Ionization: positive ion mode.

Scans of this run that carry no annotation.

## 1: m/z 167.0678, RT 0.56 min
m/z	intensidade [%]
151.0382	2
149.0607	3
143.9958	2
131.0484	8
124.0293	2
123.0432	3
121.0825	19
120.0803	100
103.0543	3

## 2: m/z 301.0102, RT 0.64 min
m/z	intensidade [%]
301.0109	22
299.1412	6
299.1209	7
281.1240	6
270.0936	5
257.0721	7
247.0881	6
223.0551	26
222.0610	30
221.1133	7
221.0583	100
219.0637	5
215.0902	5
204.0396	10
187.0831	6
186.0894	79
185.0852	23
185.0603	6
182.0490	5
179.0703	6
170.0711	10
165.0554	5
159.0776	5
124.0717	5
107.0717	5
103.0967	7
86.0035	5
81.0404	6

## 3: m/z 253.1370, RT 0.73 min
m/z	intensidade [%]
239.1469	9
237.2145	7
237.0663	5
236.1071	15
236.0613	6
235.1097	100
235.0602	4
234.0959	6
228.9811	7
217.0900	6
212.1152	5
200.0337	5
195.0625	5
175.1297	5
152.0331	6
151.0765	6
150.0442	5
142.0434	8
140.9666	7
138.0495	6
137.0631	5
122.0549	5
121.0401	34
118.0848	5
114.1027	6
103.0761	6
97.0249	5
84.0433	8

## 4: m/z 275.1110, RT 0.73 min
m/z	intensidade [%]
275.1085	100
258.1097	7
257.0674	7
249.0449	7
236.0853	7
235.0856	9
232.0935	7
224.1133	7
214.1368	6
212.1677	9
212.1012	5
211.0958	6
205.0706	6
188.0522	7
154.0900	7
154.0542	7
153.0013	8
130.0473	9
126.0829	7
115.0443	11
115.0108	10
110.0616	12
99.0575	9
98.9810	5
86.0549	18
84.0448	10

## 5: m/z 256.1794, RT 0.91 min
m/z	intensidade [%]
251.0687	5
240.1515	15
239.1485	100
235.0727	9
226.0401	4
223.0961	5
221.0829	7
219.0068	5
209.1284	5
200.9836	6
195.1456	6
180.1015	7
177.1001	6
177.0539	6
174.9695	5
155.0738	5
151.0940	8
149.0954	4
147.1041	5
137.0594	12
133.0876	22
127.0680	4
121.9611	7
120.0840	5
117.0891	5
91.0707	6
89.0611	35
84.9595	6

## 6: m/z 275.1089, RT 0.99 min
m/z	intensidade [%]
275.1113	100
267.0192	3
259.1137	9
249.0458	7
243.1160	6
241.1107	6
232.1072	4
218.1057	4
217.1077	5
215.0475	5
211.0252	6
206.1243	3
200.0926	4
188.1181	4
186.9684	5
184.0945	5
177.1266	5
176.0979	5
160.0788	5
155.0999	5
152.1134	4
149.0968	4
144.1101	4
118.0865	4
115.0604	7
109.0700	5
80.0482	5

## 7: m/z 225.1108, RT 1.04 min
m/z	intensidade [%]
225.1081	100
220.9949	7
216.0466	10
213.9812	18
208.1263	7
207.1238	8
203.0528	10
194.0673	10
191.1365	8
191.0797	10
182.9770	6
182.0798	7
179.1056	7
178.0905	13
177.0449	7
159.0643	8
156.0835	9
151.0760	8
151.0401	10
148.0753	8
147.1170	8
143.1071	8
134.0803	9
112.0361	8
109.0463	11
105.0347	11
104.0702	10
93.0694	8

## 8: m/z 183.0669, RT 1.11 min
m/z	intensidade [%]
183.0630	100
181.0803	40
181.0581	35
170.0569	42
165.0919	92
158.9307	28
155.9785	33
155.0689	52
151.0337	37
149.0913	27
149.0508	27
143.9861	57
141.9542	48
138.1112	83
138.0805	27
138.0557	35
133.0291	95
128.0652	32
123.0812	30
123.0443	80
97.9455	32

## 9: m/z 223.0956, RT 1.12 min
m/z	intensidade [%]
223.0945	100
213.0266	10
205.1286	6
205.0743	6
204.0758	9
201.0292	8
196.0261	9
192.0633	7
190.9608	8
186.0837	5
183.0827	6
178.0853	8
177.1140	8
177.0594	8
167.1042	7
167.0273	6
149.0596	6
148.0267	5
139.0424	6
136.9310	8
119.0493	6
115.0537	9
110.0035	9
97.0284	10

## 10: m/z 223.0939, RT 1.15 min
m/z	intensidade [%]
223.0912	100
221.0597	10
220.0057	6
216.9640	7
209.0543	7
205.0805	9
200.9927	11
193.0806	10
186.0490	9
179.0741	7
179.0373	7
159.1118	11
153.0968	7
149.0946	8
134.0955	10
131.0475	6
117.0775	7
116.9949	6
114.0875	8
91.0547	8

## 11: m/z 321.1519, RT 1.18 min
m/z	intensidade [%]
321.1546	100
319.1382	13
319.1016	8
309.0712	5
304.1424	6
303.1358	28
302.1054	5
290.1557	9
288.1239	5
274.0673	5
262.9332	7
261.0649	7
241.0738	10
227.7404	8
226.0680	6
207.0460	7
205.0835	7
204.0955	5
149.0578	7
137.0564	5
113.0694	8
111.0775	9
111.0102	6
89.0622	6

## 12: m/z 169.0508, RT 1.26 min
m/z	intensidade [%]
169.0494	100
159.0643	5
151.0741	12
149.0067	3
141.0538	21
138.0456	4
133.0980	4
133.0614	4
128.0311	6
126.0361	6
124.0762	5
116.9698	7
111.0123	7
101.0211	4
100.9858	3
98.0383	5

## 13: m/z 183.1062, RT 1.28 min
m/z	intensidade [%]
181.0858	12
168.0626	17
166.0882	42
165.0906	100
165.0542	10
163.0187	10
160.0463	17
159.9668	17
159.9418	11
155.1210	15
149.0965	19
140.9614	13
139.0170	20
137.0916	12
137.0596	47
133.0275	88
127.0697	16
125.0588	94
123.0833	47
113.9615	15
113.0969	10
99.0393	15
97.1027	13
97.0658	46

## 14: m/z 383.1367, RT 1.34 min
m/z	intensidade [%]
381.0995	40
364.1141	19
341.1399	16
313.1908	18
305.1540	18
293.0598	19
270.0811	19
234.0622	30
225.1042	60
225.0714	23
224.0972	32
223.0923	100
222.1143	20
221.0740	19
209.0989	28
205.0801	26
202.0595	17
199.1194	19
184.0994	16
183.1006	18
181.0970	19
179.0854	23
176.0835	26
160.9938	19
149.0978	23
130.0643	23
121.1029	19
118.0658	24

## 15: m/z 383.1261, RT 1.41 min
m/z	intensidade [%]
381.1283	11
339.6800	17
338.1257	10
331.0987	20
325.1005	9
313.0539	14
302.0352	9
293.2264	9
291.0775	9
273.0135	10
259.0251	9
247.9247	9
232.0731	10
225.1086	30
223.0972	100
220.0734	16
215.0635	9
214.0714	15
212.1030	11
184.0513	9
183.1040	12
180.0758	10
175.0973	9
169.0872	9
168.0669	11
160.9860	12
145.0546	9
136.0431	11

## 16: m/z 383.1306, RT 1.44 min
m/z	intensidade [%]
383.1268	100
381.1022	7
372.6874	7
367.1157	9
367.0671	9
363.1448	7
351.0824	7
319.0348	9
304.0938	11
286.9799	7
283.1519	11
272.9907	10
253.0130	7
242.0701	8
239.0270	8
229.0912	7
225.1075	7
224.1324	8
224.0981	18
223.0786	18
221.0769	7
195.0607	7
189.0804	11
185.0373	7
183.0993	7
181.0879	14
180.0762	8
177.0088	8

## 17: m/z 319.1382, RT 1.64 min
m/z	intensidade [%]
319.1382	100
317.0393	6
303.1465	20
300.2259	5
289.1150	4
279.0908	7
273.9650	4
273.1027	5
261.0231	4
255.9186	7
255.0668	6
251.0152	5
223.0593	6
209.0457	5
193.2107	5
184.0065	7
171.0791	6
165.0887	4
159.0580	6
153.0206	7
151.0416	5
140.1040	6
133.0987	6
132.0210	5
129.1051	6
121.1019	4
87.0456	7

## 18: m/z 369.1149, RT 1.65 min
m/z	intensidade [%]
369.1124	56
367.3125	10
367.1913	9
367.1033	12
324.1252	8
322.1200	12
322.0864	9
321.1212	100
298.0201	16
287.1247	16
281.0779	8
264.0810	12
255.1347	9
248.1401	9
233.0742	15
221.0955	9
218.0427	10
207.0586	9
205.0561	8
187.1376	8
184.0679	10
171.0956	8
169.0481	10
167.0731	9
155.0863	12
145.0480	10
139.0691	8
86.0999	9

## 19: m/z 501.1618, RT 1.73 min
m/z	intensidade [%]
501.1590	100
498.2282	7
410.0991	9
402.1055	7
391.1126	7
356.0594	7
354.1692	9
344.1196	7
327.1192	6
326.1167	7
324.1976	6
313.1161	6
307.1150	7
306.0981	6
297.1380	8
279.1076	7
249.1121	10
233.0139	6
216.0285	9
211.1339	7
203.0522	11
203.0280	9
188.0764	11
185.0510	7
158.0540	8
152.0669	9
137.0574	12
137.0375	8

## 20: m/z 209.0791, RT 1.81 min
m/z	intensidade [%]
209.0782	100
191.1245	5
181.0612	5
178.0578	5
159.0332	4
145.0204	5
135.0390	5
120.0817	10
113.9859	4

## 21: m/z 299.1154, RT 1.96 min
m/z	intensidade [%]
297.1668	21
277.0707	28
268.0744	100
260.0565	11
259.0636	52
252.0916	13
251.0859	12
232.0562	27
220.0698	11
209.0709	17
199.0841	17
198.0860	11
194.0558	40
191.0703	10
186.0547	12
185.0793	18
183.0768	14
182.0561	17
181.0376	14
179.0689	13
177.0041	15
171.1005	15
169.0324	10
163.0385	11
155.0022	10
152.0478	13
149.0573	14
147.0574	9

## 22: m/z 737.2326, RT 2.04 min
m/z	intensidade [%]
737.2300	10
735.4331	5
637.3505	5
587.1740	5
517.1151	11
501.1573	18
500.1479	6
499.1563	6
498.6526	45
498.1508	100
497.6072	6
488.1073	5
452.1296	9
441.1739	6
430.1741	5
351.1063	9
325.1924	6
314.0477	6
269.0496	6
268.0685	9
259.0631	7
245.0452	5
240.0253	7
223.0535	5
211.0491	7
197.0798	7
185.0797	33
125.0593	5

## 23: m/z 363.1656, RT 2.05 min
m/z	intensidade [%]
363.1617	100
361.1502	3
342.7507	3
334.1359	3
332.1737	3
322.2267	4
313.0634	5
306.1693	5
305.1567	7
304.1138	4
304.0724	3
299.1270	4
229.0761	3
226.0904	3
220.1050	4
215.1033	3
211.0760	3
191.0283	3
190.9973	4
183.0791	3
170.1019	3
167.0693	5
155.0442	3
151.0966	4
141.0995	2
121.0370	3
89.0597	3
85.0430	6

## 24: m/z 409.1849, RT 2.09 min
m/z	intensidade [%]
409.1883	100
407.1835	4
407.1458	4
406.6756	3
392.1899	3
391.1970	6
386.6751	3
368.2279	2
366.1548	4
365.1492	11
352.0828	2
346.0558	2
329.1895	3
317.0823	2
304.0911	2
299.0836	2
279.1412	2
277.0988	5
233.0720	2
221.0792	2
207.0541	3
202.1214	2
184.0368	2
181.0465	2
175.0621	2
163.0265	3
133.0227	2
132.0970	2

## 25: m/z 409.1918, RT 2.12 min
m/z	intensidade [%]
409.1883	100
407.1797	4
407.1413	3
392.2033	10
391.1923	16
380.6574	3
368.2161	4
363.1180	4
347.1645	7
324.1066	2
316.1428	3
306.1507	2
269.1306	4
265.1370	2
255.0646	3
251.0938	3
223.0900	3
216.1122	2
209.0815	5
205.0733	4
183.0665	3
170.9992	2
151.1347	2
148.0667	2
141.0734	3
122.0470	3
87.0438	6
86.0703	2

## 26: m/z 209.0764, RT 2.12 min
m/z	intensidade [%]
209.0787	100
204.9963	6
196.9823	7
193.0868	8
190.1297	6
182.0899	5
178.0142	6
173.1290	7
166.0171	5
162.0901	7
160.1059	5
151.0543	7
149.0924	7
133.1026	6
125.0228	7
123.0778	4
121.0962	8
121.0646	16
110.1051	6
107.0716	5
106.0398	6
99.0546	9
83.0878	7

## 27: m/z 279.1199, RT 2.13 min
m/z	intensidade [%]
279.1220	100
277.1104	4
268.0702	4
264.1040	6
263.1278	4
259.1518	4
259.0685	6
259.0278	6
241.0906	4
237.0074	3
234.1225	4
225.1308	6
219.1068	5
215.0687	6
204.0350	7
200.1492	3
188.1078	4
187.0449	4
177.0832	4
164.0660	3
155.1111	4
155.0302	3
150.0251	5
147.1102	5
147.0443	4
138.0916	3
123.0829	3
89.0571	5

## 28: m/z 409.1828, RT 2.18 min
m/z	intensidade [%]
409.1845	100
407.1881	11
406.6689	4
391.1953	5
391.1194	2
375.1176	2
347.2177	2
345.1337	2
342.0547	2
320.0626	2
318.1377	2
314.8316	2
308.8401	4
307.1526	2
304.1548	3
284.1107	2
283.1154	2
279.1220	4
260.0930	2
242.9271	2
237.1153	4
209.1152	2
207.0648	2
197.0673	3
184.0820	3
183.0721	3
140.0730	2
121.0414	3

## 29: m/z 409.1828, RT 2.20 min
m/z	intensidade [%]
409.1842	100
407.2282	7
407.1852	33
392.1129	2
391.1951	6
375.1713	3
310.0260	3
279.1188	3
261.1690	4
257.2628	4
234.0572	2
224.0723	3
217.0822	2
211.0954	4
210.1154	4
201.0793	3
196.1349	3
185.0438	3
179.0451	2
176.0755	4
151.0704	2
139.0753	3
124.0855	3
115.0921	3
106.0284	3
97.0267	3
89.0590	5
84.0456	4

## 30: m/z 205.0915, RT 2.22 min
m/z	intensidade [%]
205.0911	100
192.1153	3
189.1289	5
189.0505	6
183.0773	14
181.0556	4
179.1398	3
177.0231	4
170.0759	5
169.0892	5
161.0654	20
161.0376	3
154.9979	4
151.0787	5
151.0509	9
148.0522	8
147.1153	5
145.0981	6
145.0128	10
142.9979	3
139.0508	5
137.0207	5
135.1117	5
133.1057	5
129.0736	5
117.0398	4
95.0866	10
91.0563	5

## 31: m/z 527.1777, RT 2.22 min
m/z	intensidade [%]
527.1738	100
524.2007	9
467.1471	8
465.1759	10
441.0961	8
417.7766	9
407.1198	8
366.1335	7
332.1486	7
331.1162	8
331.0847	8
329.0814	9
314.1732	10
290.0503	8
287.2769	7
283.1516	36
281.1347	9
279.1256	9
271.0322	57
267.1629	11
267.1154	14
233.0916	7
218.1523	7
173.1318	7
167.0823	7
158.9953	8
156.0079	23
131.0825	15

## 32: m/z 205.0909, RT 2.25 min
m/z	intensidade [%]
205.0905	100
197.0816	4
189.0420	2
187.0651	3
185.0183	3
183.0773	16
183.0385	2
181.0379	5
163.1186	2
161.0638	17
148.0559	2
139.0525	15
131.0600	1
126.0455	3
120.1586	1
118.0286	2
117.0284	3
114.9684	2
113.0350	3
100.9863	2
81.0716	2

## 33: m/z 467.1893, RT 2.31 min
m/z	intensidade [%]
467.1887	100
465.2318	2
465.1947	3
464.1778	3
451.1926	1
449.1665	3
406.1671	1
362.1292	1
343.0939	1
321.0951	1
303.1322	1
297.1735	1
287.1447	2
281.1371	2
265.1579	1
265.1349	1
251.0853	2
242.1043	1
225.0773	1
209.0768	1
181.0638	1
177.0637	1
167.0771	2
148.0745	2
133.0965	1
126.0556	1
120.0826	1
87.0437	2

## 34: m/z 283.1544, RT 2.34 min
m/z	intensidade [%]
283.1504	100
265.1357	9
261.0629	5
248.1272	6
247.1280	4
227.0761	5
223.0564	4
211.1176	5
209.0157	4
208.1363	5
206.0694	11
191.1099	5
172.0713	5
156.0085	4
153.0894	10
145.0550	5
137.0992	5
135.0828	7
127.0760	9
123.0914	4
122.0402	5
121.0559	5
119.0869	11
118.0778	5
110.0672	6
101.0679	5
98.0576	4
87.0429	5

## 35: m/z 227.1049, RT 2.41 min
m/z	intensidade [%]
227.1045	100
210.9885	2
209.1527	7
209.1239	2
207.0949	2
205.0937	8
198.1123	2
189.0659	3
183.0789	4
182.0765	2
178.0654	2
174.0694	2
173.0691	2
171.0508	3
169.0833	3
162.0638	2
161.0635	12
159.0565	2
149.1000	3
145.0169	2
143.0176	3
139.0451	2
128.1496	2
125.0989	2
99.0790	2
99.0405	2
95.0843	2
89.0606	4

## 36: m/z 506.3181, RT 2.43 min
m/z	intensidade [%]
506.3126	47
504.2582	11
504.2050	10
503.2407	10
490.2892	25
489.2915	100
471.2458	9
437.2301	16
386.1996	9
327.0877	11
306.0921	9
285.0203	10
283.1070	8
277.1028	11
267.1575	28
251.1237	10
233.1358	10
231.1223	8
229.1192	9
227.1027	8
215.0989	10
189.1074	9
178.0906	14
177.1193	10
177.0945	11
137.0618	11
133.0871	38
89.0588	48

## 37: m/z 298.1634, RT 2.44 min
m/z	intensidade [%]
298.1630	100
280.1681	7
279.1432	12
265.0616	6
263.0458	5
252.1751	7
250.0777	7
213.0430	6
210.0831	6
207.0473	5
184.1571	6
184.0073	30
170.9995	5
155.0944	5
155.0674	6
154.0846	6
151.0785	5
151.0036	6
150.0553	6
148.0492	9
145.0482	5
144.0338	7
136.0434	5
129.0542	6
122.0450	5
114.0891	5
109.0210	7
81.0688	5

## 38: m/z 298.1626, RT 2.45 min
m/z	intensidade [%]
298.1638	100
296.1530	10
291.0801	5
283.1553	5
257.1172	6
255.1512	9
250.0786	5
238.1096	5
236.1763	12
233.1253	10
227.0515	7
226.0549	7
222.0912	6
221.0678	6
199.1146	10
193.1394	7
187.0750	6
183.0755	8
181.0599	5
167.0696	5
156.0655	6
153.0645	5
149.0556	6
139.0779	6
131.0429	6
124.0786	7
115.0602	5
95.0860	6

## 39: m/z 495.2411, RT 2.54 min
m/z	intensidade [%]
495.2411	100
493.2541	3
492.2110	2
476.2642	2
451.2257	2
438.2552	3
437.2336	16
424.2415	3
417.6535	2
416.1375	2
406.0739	2
381.0564	2
367.1180	2
340.1430	2
318.0970	2
294.1364	3
283.0773	3
282.1706	2
267.1562	4
265.1383	2
251.1216	3
251.0569	3
249.1151	3
235.1295	2
153.0172	7
151.0361	2
149.0537	2
145.0459	2

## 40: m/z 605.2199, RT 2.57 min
m/z	intensidade [%]
605.2231	100
603.2661	3
603.1970	5
602.7198	4
602.3167	5
602.2189	6
602.1899	4
552.9796	2
479.2443	4
477.1423	2
438.2328	3
417.1360	4
415.1045	2
406.1082	2
404.1570	3
389.1157	3
387.1078	5
367.2006	3
365.1961	4
363.1350	3
336.0901	2
323.1380	4
268.1303	3
255.0832	2
227.1163	3
189.0879	2
181.0488	4
167.0679	4

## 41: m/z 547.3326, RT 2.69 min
m/z	intensidade [%]
547.3352	100
545.1950	14
544.7479	3
531.2729	4
503.3098	8
441.2720	3
415.2535	5
397.2466	6
371.2343	4
371.1205	4
353.2174	13
350.1436	3
313.1099	5
310.1921	4
283.1685	5
265.1653	9
237.1366	4
221.1392	19
181.0538	4
178.1150	6
177.1123	79
175.0980	8
159.0940	3
153.0555	4
134.0854	7
133.0860	87
89.0605	77
87.0458	5

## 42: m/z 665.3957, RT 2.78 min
m/z	intensidade [%]
665.3995	100
663.3018	7
662.2741	7
504.9945	7
477.1393	7
397.2238	7
383.2314	7
375.1158	6
371.2403	9
353.2191	7
352.1501	6
338.1630	7
327.1989	6
309.1060	6
307.1517	7
295.1781	6
283.1764	9
277.1700	6
267.1608	17
239.1465	16
233.1241	11
221.1408	7
191.0896	6
177.1074	12
174.0738	6
133.0866	46
101.0595	6
89.0584	22

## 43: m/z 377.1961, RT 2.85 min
m/z	intensidade [%]
377.1955	100
375.1874	9
374.6928	6
366.2074	4
362.0949	2
354.1806	2
352.1461	3
349.1851	3
339.0783	2
335.1087	4
319.1168	4
318.1471	2
285.0424	3
277.0997	2
274.1526	2
231.0822	2
225.1214	3
198.0689	3
181.0417	4
179.0675	2
149.0625	3
147.0473	3
145.0145	3
137.0535	3
133.0856	5
105.0645	2
95.0884	2
89.0585	5

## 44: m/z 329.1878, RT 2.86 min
m/z	intensidade [%]
327.1606	21
327.1291	10
311.1282	21
299.1263	14
249.0907	17
221.1420	10
210.1246	32
207.0800	11
193.0674	13
189.0989	10
188.1024	23
181.1243	10
177.1138	29
177.0910	10
173.0726	15
166.0879	65
155.1041	19
144.0756	49
135.0746	11
134.0886	18
133.0868	52
129.0901	11
125.0224	11
123.0788	12
102.0740	12
99.0447	15
97.0255	12
89.0599	100

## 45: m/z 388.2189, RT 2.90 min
m/z	intensidade [%]
388.2165	15
386.1839	7
377.7299	9
377.2424	14
361.1821	17
350.1906	10
349.1860	14
327.1798	28
317.1598	7
305.1528	9
225.1205	10
207.1435	7
195.0780	7
194.1055	7
191.0706	9
181.1006	11
177.1136	30
172.0841	7
167.0684	8
166.0894	17
145.0836	14
144.0778	8
134.0890	7
133.0865	32
101.0588	7
90.0622	8
89.0592	100
87.0449	15

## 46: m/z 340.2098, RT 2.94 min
m/z	intensidade [%]
304.3123	4
265.1599	4
243.1473	5
239.1532	4
221.1377	9
195.1230	5
181.0538	6
178.1165	10
177.1106	39
175.0945	6
168.1104	6
164.1049	6
161.0583	5
155.1000	34
146.0971	8
143.1152	4
135.1019	4
133.0865	79
133.0442	5
124.0788	25
107.0529	4
105.0655	4
102.1006	4
102.0675	14
91.0636	4
89.0598	100
87.0460	4
80.0546	19

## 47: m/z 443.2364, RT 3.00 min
m/z	intensidade [%]
443.2361	100
441.7321	2
441.2288	5
440.7287	19
440.2296	7
437.2340	2
432.7427	2
432.2450	5
418.7199	2
405.2125	2
393.2062	1
361.1783	2
349.1865	1
313.1736	1
305.1648	1
291.1654	1
269.1475	1
261.1352	1
259.1646	1
247.1331	1
189.0418	1
177.1108	2
172.0920	1
134.0884	1
133.0847	5
101.0611	1
89.0593	6
87.0460	1

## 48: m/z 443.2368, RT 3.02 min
m/z	intensidade [%]
443.2356	100
441.2382	6
441.1979	2
440.7297	16
440.2305	7
437.2331	2
433.2494	1
432.7473	4
432.2451	5
418.7098	1
405.2075	1
393.2093	2
321.1654	1
305.1479	2
291.1668	2
278.0933	1
262.1425	1
225.1165	1
220.0359	2
218.1199	1
217.1065	1
188.0971	1
177.1131	2
167.0724	1
163.0278	1
133.0865	7
101.0592	1
89.0598	6

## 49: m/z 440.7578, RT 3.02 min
m/z	intensidade [%]
439.2341	18
439.1962	10
437.2348	17
432.7473	40
432.2454	96
429.7416	9
422.2569	9
421.7641	15
393.2094	14
365.1511	9
361.1866	16
350.1846	9
313.1766	13
305.1522	22
291.1644	15
277.1339	10
269.1494	11
247.1401	18
231.1161	8
192.0685	10
189.0479	8
177.1083	14
172.0911	10
166.0917	15
145.0905	10
133.0845	53
101.0609	21
89.0595	100

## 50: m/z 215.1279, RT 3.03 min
m/z	intensidade [%]
215.1279	100
198.1626	6
193.0793	7
193.0380	9
190.9613	4
189.0451	6
184.1322	6
170.0430	7
166.1640	7
165.0876	4
164.0781	7
155.1262	4
143.0389	7
136.1146	5
133.0614	8
125.0908	6
113.0972	5
107.0866	7
100.9651	4
97.1068	7
83.0853	5
79.0519	5

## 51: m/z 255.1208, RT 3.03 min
m/z	intensidade [%]
255.1203	100
250.9813	8
248.1275	6
237.1682	18
236.1808	6
234.0848	5
218.1273	5
211.0883	5
209.1588	5
203.0720	5
195.1142	5
183.0614	7
180.0518	10
176.1493	4
171.0971	14
167.1091	6
139.0753	5
126.0155	5
119.0512	8
117.0614	11
109.0997	7
